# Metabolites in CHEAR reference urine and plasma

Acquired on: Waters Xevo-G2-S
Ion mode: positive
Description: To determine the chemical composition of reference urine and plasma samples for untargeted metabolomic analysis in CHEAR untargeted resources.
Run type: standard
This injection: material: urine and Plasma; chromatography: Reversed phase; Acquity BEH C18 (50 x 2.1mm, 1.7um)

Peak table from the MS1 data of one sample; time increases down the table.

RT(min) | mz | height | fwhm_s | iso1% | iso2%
6.49 | 180.982 | 5.2e2 | 8 | - | -
6.49 | 334.865 | 4.5e2 | 10 | - | -
6.49 | 178.126 | 2.6e2 | 9 | - | -
6.51 | 425.280 | 5.1e2 | 9 | - | -
6.51 | 280.095 | 5.0e2 | 7 | - | -
6.51 | 388.258 | 4.8e2 | 19 | - | -
6.51 | 142.934 | 4.4e2 | 23 | - | -
6.51 | 556.250 | 3.7e2 | 7 | - | -
6.51 | 239.925 | 3.1e2 | 7 | - | -
6.51 | 134.066 | 3.0e2 | 11 | - | -
6.51 | 386.822 | 2.6e2 | 16 | - | -
6.51 | 606.738 | 2.3e2 | 4 | - | -
6.53 | 425.292 | 6.5e2 | 23 | - | -
6.53 | 349.179 | 4.7e2 | 30 | - | -
6.53 | 253.954 | 4.6e2 | 25 | - | -
6.53 | 301.917 | 2.6e2 | 8 | - | -
6.55 | 291.911 | 5.9e2 | 12 | - | -
6.55 | 556.293 | 5.8e2 | 6 | - | -
6.55 | 92.969 | 5.0e2 | 11 | - | -
6.55 | 183.957 | 4.9e2 | 9 | - | -
6.55 | 136.066 | 3.6e2 | 28 | - | -
6.55 | 272.900 | 3.5e2 | 6 | - | -
6.55 | 238.932 | 2.5e2 | 6 | - | -
6.55 | 327.198 | 2.4e2 | 9 | - | -
6.55 | 433.820 | 1.8e2 | 6 | - | -
6.57 | 275.938 | 5.8e2 | 7 | - | -
6.57 | 185.001 | 5.0e2 | 23 | - | -
6.57 | 130.527 | 3.8e2 | 7 | - | -
6.57 | 135.996 | 3.2e2 | 12 | - | -
6.57 | 271.916 | 2.8e2 | 16 | - | -
6.57 | 252.053 | 2.6e2 | 6 | - | -
6.57 | 173.959 | 2.4e2 | 9 | - | -
6.58 | 556.264 | 6.0e2 | 10 | - | -
6.58 | 158.155 | 4.4e2 | 25 | - | -
6.58 | 365.867 | 4.2e2 | 22 | - | -
6.58 | 297.895 | 3.3e2 | 18 | - | -
6.58 | 181.984 | 3.1e2 | 9 | - | -
6.58 | 249.930 | 2.8e2 | 9 | - | -
6.58 | 173.039 | 2.7e2 | 21 | - | -
6.58 | 151.950 | 2.2e2 | 11 | - | -
6.60 | 183.968 | 4.7e2 | 6 | - | -
6.60 | 275.962 | 3.5e2 | 11 | - | -
6.60 | 239.154 | 3.5e2 | 9 | - | -
6.60 | 335.853 | 2.9e2 | 8 | - | -
6.60 | 525.825 | 1.7e2 | 10 | - | -
6.62 | 122.541 | 5.8e2 | 9 | - | -
6.62 | 301.902 | 4.0e2 | 6 | - | -
6.62 | 184.117 | 3.2e2 | 11 | - | -
6.62 | 411.840 | 2.8e2 | 10 | - | -
6.62 | 139.002 | 1.9e2 | 17 | - | -
6.63 | 386.841 | 4.9e2 | 10 | - | -
6.63 | 354.936 | 4.9e2 | 25 | - | -
6.63 | 388.243 | 4.6e2 | 7 | - | -
6.63 | 261.908 | 4.3e2 | 13 | - | -
6.63 | 239.928 | 4.2e2 | 8 | - | -
6.63 | 247.941 | 4.1e2 | 18 | - | -
6.63 | 484.802 | 3.5e2 | 8 | - | -
6.63 | 370.825 | 2.8e2 | 5 | - | -
6.65 | 224.987 | 3.4e2 | 10 | - | -
6.65 | 382.841 | 2.3e2 | 6 | - | -
6.65 | 140.998 | 2.1e2 | 8 | - | -
6.67 | 287.892 | 5.8e2 | 7 | - | -
6.67 | 154.985 | 5.6e2 | 10 | - | -
6.67 | 196.003 | 4.0e2 | 8 | - | -
6.67 | 143.042 | 4.0e2 | 11 | - | -
6.67 | 427.856 | 3.0e2 | 9 | - | -
6.67 | 382.876 | 2.7e2 | 9 | - | -
6.67 | 393.213 | 2.4e2 | 8 | - | -
6.67 | 92.036 | 2.3e2 | 9 | - | -
6.68 | 164.919 | 6.8e2 | 14 | - | -
6.68 | 184.986 | 6.2e2 | 16 | - | -
6.68 | 133.991 | 4.8e2 | 19 | - | -
6.68 | 174.089 | 4.8e2 | 20 | - | -
6.68 | 375.883 | 3.7e2 | 9 | - | -
6.68 | 185.117 | 3.7e2 | 17 | - | -
6.68 | 157.089 | 2.9e2 | 10 | - | -
6.68 | 411.855 | 2.6e2 | 6 | - | -
6.70 | 138.988 | 7.1e2 | 20 | - | -
6.70 | 114.016 | 4.5e2 | 26 | - | -
6.70 | 149.953 | 3.8e2 | 22 | - | -
6.70 | 485.812 | 2.9e2 | 13 | - | -
6.72 | 130.004 | 7.4e2 | 9 | - | -
6.72 | 222.121 | 4.3e2 | 16 | - | -
6.72 | 209.962 | 3.6e2 | 8 | - | -
6.72 | 524.852 | 3.0e2 | 9 | - | -
6.72 | 126.970 | 1.8e2 | 11 | - | -
6.72 | 316.951 | 1.7e2 | 7 | - | -
6.74 | 107.058 | 4.1e2 | 20 | - | -
6.74 | 142.948 | 3.3e2 | 11 | - | -
6.74 | 235.958 | 2.8e2 | 9 | - | -
6.74 | 486.821 | 2.7e2 | 19 | - | -
6.74 | 301.913 | 1.9e2 | 8 | - | -
6.75 | 238.947 | 5.7e2 | 9 | - | -
6.75 | 556.254 | 3.9e2 | 8 | - | -
6.75 | 335.867 | 3.7e2 | 18 | - | -
6.75 | 280.093 | 3.2e2 | 12 | - | -
6.75 | 173.954 | 2.0e2 | 6 | - | -
6.77 | 523.856 | 6.2e2 | 24 | - | -
6.77 | 130.066 | 3.3e2 | 21 | - | -
6.77 | 145.981 | 3.0e2 | 14 | - | -
6.77 | 300.199 | 2.8e2 | 11 | - | -
6.77 | 208.112 | 1.8e2 | 7 | - | -
6.79 | 425.284 | 5.5e2 | 17 | - | -
6.79 | 133.995 | 4.8e2 | 21 | - | -
6.79 | 110.528 | 3.3e2 | 8 | - | -
6.80 | 183.976 | 7.1e2 | 8 | - | -
6.80 | 133.062 | 5.9e2 | 19 | - | -
6.80 | 208.097 | 4.2e2 | 8 | - | -
6.80 | 283.173 | 3.7e2 | 14 | - | -
6.80 | 157.085 | 3.5e2 | 6 | - | -
6.80 | 209.979 | 3.2e2 | 8 | - | -
6.80 | 282.910 | 3.1e2 | 7 | - | -
6.80 | 92.963 | 3.1e2 | 5 | - | -
6.80 | 130.535 | 3.0e2 | 8 | - | -
6.80 | 375.860 | 2.9e2 | 8 | - | -
6.80 | 349.189 | 2.8e2 | 11 | - | -
6.80 | 275.922 | 2.3e2 | 8 | - | -
6.82 | 308.913 | 5.9e2 | 22 | - | -
6.82 | 556.285 | 5.4e2 | 7 | - | -
6.82 | 222.104 | 3.1e2 | 9 | - | -
6.82 | 92.971 | 3.0e2 | 4 | - | -
6.82 | 237.978 | 3.0e2 | 18 | - | -
6.82 | 280.100 | 2.6e2 | 6 | - | -
6.84 | 239.144 | 4.6e2 | 14 | - | -
6.84 | 432.283 | 4.4e2 | 36 | - | -
6.84 | 104.009 | 4.1e2 | 20 | - | -
6.84 | 131.163 | 3.2e2 | 33 | - | -
6.84 | 239.922 | 2.8e2 | 10 | - | -
6.84 | 270.968 | 2.5e2 | 9 | - | -
6.84 | 123.046 | 2.4e2 | 7 | - | -
6.86 | 344.227 | 5.3e2 | 13 | - | -
6.86 | 143.038 | 4.0e2 | 16 | - | -
6.86 | 275.935 | 4.0e2 | 19 | - | -
6.86 | 115.016 | 3.3e2 | 10 | - | -
6.86 | 283.181 | 3.0e2 | 9 | - | -
6.86 | 199.182 | 2.9e2 | 11 | - | -
6.86 | 118.124 | 2.8e2 | 19 | - | -
6.88 | 184.979 | 5.6e2 | 8 | - | -
6.88 | 520.333 | 3.5e2 | 5 | - | -
6.88 | 386.870 | 1.7e2 | 6 | - | -
6.89 | 145.035 | 6.9e2 | 51 | - | -
6.89 | 222.116 | 5.7e2 | 13 | - | -
6.89 | 275.961 | 4.3e2 | 17 | - | -
6.89 | 271.919 | 3.0e2 | 7 | - | -
6.89 | 190.981 | 2.7e2 | 6 | - | -
6.89 | 496.854 | 2.0e2 | 7 | - | -
6.89 | 323.876 | 1.9e2 | 8 | - | -
6.91 | 102.013 | 6.5e2 | 42 | - | -
6.91 | 195.987 | 5.2e2 | 9 | - | -
6.91 | 131.528 | 3.6e2 | 10 | - | -
6.91 | 291.916 | 3.4e2 | 8 | - | -
6.91 | 126.972 | 3.0e2 | 17 | - | -
6.91 | 98.516 | 2.8e2 | 10 | - | -
6.93 | 184.112 | 6.4e2 | 17 | - | -
6.93 | 208.101 | 5.6e2 | 12 | - | -
6.93 | 229.125 | 4.0e2 | 11 | - | -
6.93 | 130.527 | 3.6e2 | 8 | - | -
6.93 | 232.959 | 3.5e2 | 14 | - | -
6.93 | 195.121 | 3.2e2 | 23 | - | -
6.93 | 433.825 | 3.0e2 | 11 | - | -
6.93 | 411.851 | 3.0e2 | 13 | - | -
6.93 | 375.886 | 2.5e2 | 7 | - | -
6.93 | 313.908 | 2.5e2 | 5 | - | -
6.94 | 484.799 | 3.1e2 | 9 | - | -
6.94 | 185.006 | 2.8e2 | 4 | - | -
6.96 | 425.292 | 6.8e2 | 12 | - | -
6.96 | 275.943 | 5.8e2 | 17 | - | -
6.96 | 140.009 | 5.1e2 | 26 | - | -
6.96 | 297.900 | 3.4e2 | 22 | - | -
6.96 | 404.829 | 3.2e2 | 7 | - | -
6.96 | 388.837 | 3.0e2 | 7 | - | -
6.98 | 108.067 | 5.3e2 | 18 | - | -
6.98 | 140.014 | 3.4e2 | 9 | - | -
6.98 | 183.963 | 3.1e2 | 26 | - | -
6.98 | 149.954 | 2.8e2 | 12 | - | -
6.98 | 81.523 | 1.8e2 | 7 | - | -
6.99 | 301.904 | 4.0e2 | 14 | - | -
6.99 | 420.334 | 3.0e2 | 4 | - | -
6.99 | 245.937 | 2.8e2 | 11 | - | -
6.99 | 506.790 | 2.3e2 | 4 | - | -
7.01 | 201.996 | 4.8e2 | 11 | - | -
7.01 | 157.083 | 4.6e2 | 16 | - | -
7.01 | 338.339 | 4.1e2 | 10 | - | -
7.01 | 318.900 | 2.7e2 | 8 | - | -
7.03 | 291.910 | 7.5e2 | 22 | - | -
7.03 | 308.914 | 6.6e2 | 9 | - | -
7.03 | 305.154 | 5.2e2 | 9 | - | -
7.03 | 222.104 | 3.6e2 | 7 | - | -
7.03 | 364.903 | 3.2e2 | 15 | - | -
7.03 | 301.896 | 3.1e2 | 12 | - | -
7.04 | 193.935 | 6.8e2 | 20 | - | -
7.04 | 92.966 | 5.5e2 | 18 | - | -
7.04 | 195.128 | 2.8e2 | 8 | - | -
7.04 | 379.867 | 2.6e2 | 8 | - | -
7.06 | 143.039 | 3.6e2 | 10 | - | -
7.06 | 168.017 | 2.7e2 | 9 | - | -
7.06 | 136.065 | 2.5e2 | 6 | - | -
7.08 | 104.106 | 7.2e2 | 26 | - | -
7.08 | 416.869 | 4.0e2 | 12 | - | -
7.10 | 252.059 | 7.1e2 | 13 | - | -
7.10 | 138.995 | 7.0e2 | 8 | - | -
7.10 | 238.948 | 6.7e2 | 9 | - | -
7.10 | 194.127 | 4.4e2 | 9 | - | -
7.10 | 102.009 | 4.1e2 | 6 | - | -
7.10 | 455.815 | 3.1e2 | 8 | - | -
7.10 | 160.968 | 2.2e2 | 8 | - | -
7.10 | 240.942 | 2.1e2 | 7 | - | -
7.13 | 209.977 | 4.1e2 | 11 | - | -
7.13 | 130.063 | 3.3e2 | 6 | - | -
7.15 | 253.953 | 6.8e2 | 13 | - | -
7.15 | 138.495 | 5.2e2 | 6 | - | -
7.15 | 429.870 | 2.9e2 | 5 | - | -
7.15 | 104.111 | 2.6e2 | 4 | - | -
7.17 | 427.857 | 5.2e2 | 5 | - | -
7.17 | 388.843 | 5.2e2 | 11 | - | -
7.17 | 304.898 | 4.6e2 | 9 | - | -
7.17 | 308.908 | 4.1e2 | 6 | - | -
7.18 | 275.929 | 5.3e2 | 18 | - | -
7.18 | 272.900 | 4.9e2 | 21 | - | -
7.18 | 429.852 | 4.8e2 | 11 | - | -
7.20 | 275.938 | 5.3e2 | 9 | - | -
7.20 | 332.876 | 3.9e2 | 12 | - | -
7.20 | 486.812 | 3.8e2 | 17 | - | -
7.20 | 279.965 | 2.9e2 | 5 | - | -
7.22 | 282.913 | 6.5e2 | 16 | - | -
7.22 | 377.899 | 6.0e2 | 11 | - | -
7.22 | 484.817 | 5.6e2 | 23 | - | -
7.22 | 339.844 | 4.2e2 | 8 | - | -
7.22 | 187.463 | 3.5e2 | 4 | - | -
7.24 | 277.968 | 5.4e2 | 10 | - | -
7.24 | 98.980 | 4.5e2 | 7 | - | -
7.24 | 527.790 | 4.5e2 | 4 | - | -
7.25 | 131.928 | 5.6e2 | 9 | - | -
7.25 | 283.922 | 5.3e2 | 7 | - | -
7.25 | 190.978 | 4.3e2 | 31 | - | -
7.25 | 390.840 | 3.5e2 | 8 | - | -
7.27 | 341.859 | 5.9e2 | 14 | - | -
7.27 | 322.882 | 5.9e2 | 10 | - | -
7.27 | 555.740 | 5.8e2 | 12 | - | -
7.27 | 133.035 | 4.3e2 | 6 | - | -
7.27 | 551.745 | 3.9e2 | 7 | - | -
7.27 | 375.891 | 3.3e2 | 8 | - | -
7.29 | 482.788 | 6.4e2 | 21 | - | -
7.29 | 557.728 | 6.4e2 | 8 | - | -
7.29 | 632.675 | 5.8e2 | 6 | - | -
7.29 | 113.518 | 4.6e2 | 9 | - | -
7.29 | 166.450 | 3.8e2 | 7 | - | -
7.30 | 559.749 | 7.7e2 | 7 | - | -
7.30 | 292.880 | 7.0e2 | 6 | - | -
7.30 | 119.520 | 6.6e2 | 10 | - | -
7.30 | 167.022 | 6.4e2 | 8 | - | -
7.30 | 408.816 | 5.7e2 | 9 | - | -
7.30 | 115.981 | 5.2e2 | 10 | - | -
7.30 | 556.745 | 4.9e2 | 11 | - | -
7.30 | 242.885 | 4.8e2 | 7 | - | -
7.30 | 435.836 | 4.7e2 | 17 | - | -
7.30 | 653.685 | 4.6e2 | 5 | - | -
7.30 | 302.914 | 4.4e2 | 8 | - | -
7.30 | 167.981 | 4.4e2 | 13 | - | -
7.30 | 675.692 | 4.3e2 | 12 | - | -
7.30 | 133.031 | 3.9e2 | 7 | - | -
7.30 | 580.728 | 3.3e2 | 7 | - | -
7.30 | 634.717 | 3.1e2 | 12 | - | -
7.32 | 437.822 | 6.2e2 | 13 | - | -
7.32 | 186.001 | 5.6e2 | 8 | - | -
7.32 | 681.676 | 4.8e2 | 11 | - | -
7.32 | 238.944 | 4.6e2 | 7 | - | -
7.32 | 604.720 | 4.5e2 | 9 | - | -
7.32 | 155.987 | 4.5e2 | 6 | - | -
7.32 | 156.990 | 4.4e2 | 8 | - | -
7.34 | 481.802 | 5.8e2 | 9 | - | -
7.34 | 776.602 | 5.1e2 | 8 | - | -
7.34 | 559.716 | 4.6e2 | 11 | - | -
7.34 | 687.670 | 3.6e2 | 11 | - | -
7.35 | 527.755 | 5.4e2 | 10 | - | -
7.35 | 553.731 | 5.4e2 | 11 | - | -
7.35 | 152.995 | 4.8e2 | 9 | - | -
7.35 | 678.681 | 4.1e2 | 10 | - | -
7.37 | 304.892 | 7.4e2 | 14 | - | -
7.37 | 404.826 | 7.0e2 | 8 | - | -
7.37 | 115.978 | 6.8e2 | 12 | - | -
7.37 | 417.840 | 5.9e2 | 7 | - | -
7.37 | 677.653 | 5.1e2 | 6 | - | -
7.37 | 111.968 | 4.9e2 | 27 | - | -
7.37 | 503.747 | 4.2e2 | 6 | - | -
7.37 | 687.647 | 3.8e2 | 8 | - | -
7.37 | 658.652 | 3.6e2 | 9 | - | -
7.39 | 538.723 | 7.0e2 | 16 | - | -
7.39 | 797.628 | 5.7e2 | 10 | - | -
7.39 | 349.863 | 5.6e2 | 8 | - | -
7.39 | 104.108 | 5.1e2 | 12 | - | -
7.39 | 433.845 | 4.4e2 | 11 | - | -
7.39 | 362.804 | 4.4e2 | 10 | - | -
7.39 | 540.726 | 3.2e2 | 8 | - | -
7.40 | 128.950 | 7.2e2 | 18 | - | -
7.40 | 527.802 | 6.2e2 | 12 | - | -
7.40 | 675.654 | 5.3e2 | 9 | - | -
7.40 | 173.962 | 4.4e2 | 13 | - | -
7.40 | 118.088 | 4.4e2 | 8 | - | -
7.40 | 132.009 | 3.8e2 | 8 | - | -
7.40 | 337.874 | 3.6e2 | 16 | - | -
7.42 | 142.979 | 6.9e2 | 8 | - | -
7.42 | 235.955 | 5.7e2 | 10 | - | -
7.42 | 279.088 | 4.3e2 | 6 | - | -
7.42 | 159.967 | 4.0e2 | 12 | - | -
7.44 | 314.851 | 6.8e2 | 20 | - | -
7.44 | 337.868 | 6.6e2 | 18 | - | -
7.44 | 130.537 | 5.7e2 | 8 | - | -
7.44 | 769.607 | 4.0e2 | 9 | - | -
7.46 | 97.517 | 6.7e2 | 10 | - | -
7.46 | 507.745 | 6.2e2 | 11 | - | -
7.46 | 187.958 | 5.5e2 | 6 | - | -
7.46 | 301.902 | 4.8e2 | 19 | - | -
7.46 | 286.911 | 4.1e2 | 8 | - | -
7.48 | 435.823 | 6.4e2 | 14 | - | -
7.48 | 115.982 | 6.0e2 | 8 | - | -
7.48 | 239.950 | 4.5e2 | 7 | - | -
7.48 | 283.899 | 4.4e2 | 8 | - | -
7.48 | 737.607 | 4.3e2 | 11 | - | -
7.48 | 773.615 | 3.4e2 | 7 | - | -
7.49 | 375.887 | 7.2e2 | 5 | - | -
7.49 | 651.691 | 4.8e2 | 19 | - | -
7.51 | 152.997 | 7.4e2 | 16 | - | -
7.51 | 339.879 | 6.9e2 | 8 | - | -
7.51 | 91.506 | 6.6e2 | 9 | - | -
7.51 | 439.808 | 5.8e2 | 19 | - | -
7.51 | 184.113 | 4.1e2 | 8 | - | -
7.51 | 651.655 | 3.8e2 | 8 | - | -
7.51 | 441.778 | 3.7e2 | 8 | - | -
7.51 | 194.121 | 3.3e2 | 7 | - | -
7.53 | 392.798 | 7.6e2 | 10 | - | -
7.53 | 407.835 | 7.2e2 | 5 | - | -
7.53 | 632.689 | 7.1e2 | 19 | - | -
7.53 | 242.891 | 7.0e2 | 7 | - | -
7.53 | 404.816 | 5.8e2 | 14 | - | -
7.53 | 238.945 | 5.2e2 | 9 | - | -
7.53 | 585.683 | 5.0e2 | 9 | - | -
7.53 | 452.766 | 4.2e2 | 8 | - | -
7.53 | 299.883 | 3.5e2 | 8 | - | -
7.54 | 406.828 | 7.1e2 | 9 | - | -
7.54 | 336.883 | 5.9e2 | 7 | - | -
7.54 | 403.835 | 5.8e2 | 12 | - | -
7.54 | 375.916 | 5.7e2 | 7 | - | -
7.54 | 527.796 | 5.5e2 | 11 | - | -
7.54 | 255.942 | 5.3e2 | 5 | - | -
7.54 | 586.714 | 4.3e2 | 14 | - | -
7.54 | 185.992 | 4.3e2 | 10 | - | -
7.54 | 434.822 | 4.2e2 | 12 | - | -
7.54 | 217.903 | 3.6e2 | 5 | - | -
7.54 | 235.942 | 3.5e2 | 8 | - | -
7.54 | 114.966 | 3.4e2 | 19 | - | -
7.56 | 160.970 | 7.4e2 | 11 | - | -
7.56 | 173.960 | 7.3e2 | 27 | - | -
7.56 | 140.963 | 5.9e2 | 9 | - | -
7.56 | 185.986 | 5.6e2 | 16 | - | -
7.56 | 293.883 | 4.6e2 | 7 | - | -
7.56 | 336.798 | 4.3e2 | 11 | - | -
7.56 | 275.950 | 4.1e2 | 10 | - | -
7.56 | 314.867 | 3.5e2 | 10 | - | -
7.56 | 427.852 | 3.5e2 | 7 | - | -
7.58 | 155.986 | 6.1e2 | 10 | - | -
7.58 | 476.303 | 4.1e2 | 10 | - | -
7.58 | 417.829 | 3.3e2 | 11 | - | -
7.58 | 738.607 | 2.5e2 | 7 | - | -
7.60 | 170.963 | 6.6e2 | 29 | - | -
7.60 | 651.677 | 5.9e2 | 10 | - | -
7.60 | 632.719 | 4.5e2 | 7 | - | -
7.60 | 188.458 | 3.7e2 | 13 | - | -
7.61 | 140.965 | 6.7e2 | 7 | - | -
7.61 | 361.833 | 6.2e2 | 13 | - | -
7.61 | 115.979 | 5.8e2 | 8 | - | -
7.61 | 306.889 | 5.6e2 | 4 | - | -
7.61 | 478.815 | 5.0e2 | 8 | - | -
7.61 | 259.903 | 4.3e2 | 7 | - | -
7.61 | 522.739 | 4.1e2 | 6 | - | -
7.61 | 333.874 | 2.8e2 | 6 | - | -
7.63 | 470.780 | 6.6e2 | 5 | - | -
7.63 | 223.989 | 5.5e2 | 8 | - | -
7.63 | 114.016 | 5.1e2 | 7 | - | -
7.63 | 632.679 | 4.7e2 | 8 | - | -
7.63 | 640.682 | 3.5e2 | 4 | - | -
7.63 | 587.720 | 3.5e2 | 9 | - | -
7.63 | 437.791 | 3.2e2 | 5 | - | -
7.65 | 142.990 | 7.0e2 | 10 | - | -
7.65 | 236.937 | 6.9e2 | 6 | - | -
7.65 | 395.795 | 4.1e2 | 7 | - | -
7.66 | 339.847 | 6.9e2 | 5 | - | -
7.66 | 431.822 | 6.7e2 | 10 | - | -
7.66 | 484.787 | 5.5e2 | 9 | - | -
7.66 | 332.862 | 3.9e2 | 5 | - | -
7.66 | 284.915 | 3.3e2 | 8 | - | -
7.68 | 199.972 | 7.4e2 | 6 | - | -
7.68 | 632.701 | 6.4e2 | 12 | - | -
7.68 | 553.753 | 5.9e2 | 17 | - | -
7.68 | 232.947 | 4.3e2 | 7 | - | -
7.68 | 405.848 | 3.6e2 | 16 | - | -
7.68 | 702.629 | 3.0e2 | 7 | - | -
7.68 | 677.650 | 2.9e2 | 8 | - | -
7.70 | 427.856 | 5.2e2 | 7 | - | -
7.70 | 171.153 | 5.1e2 | 8 | - | -
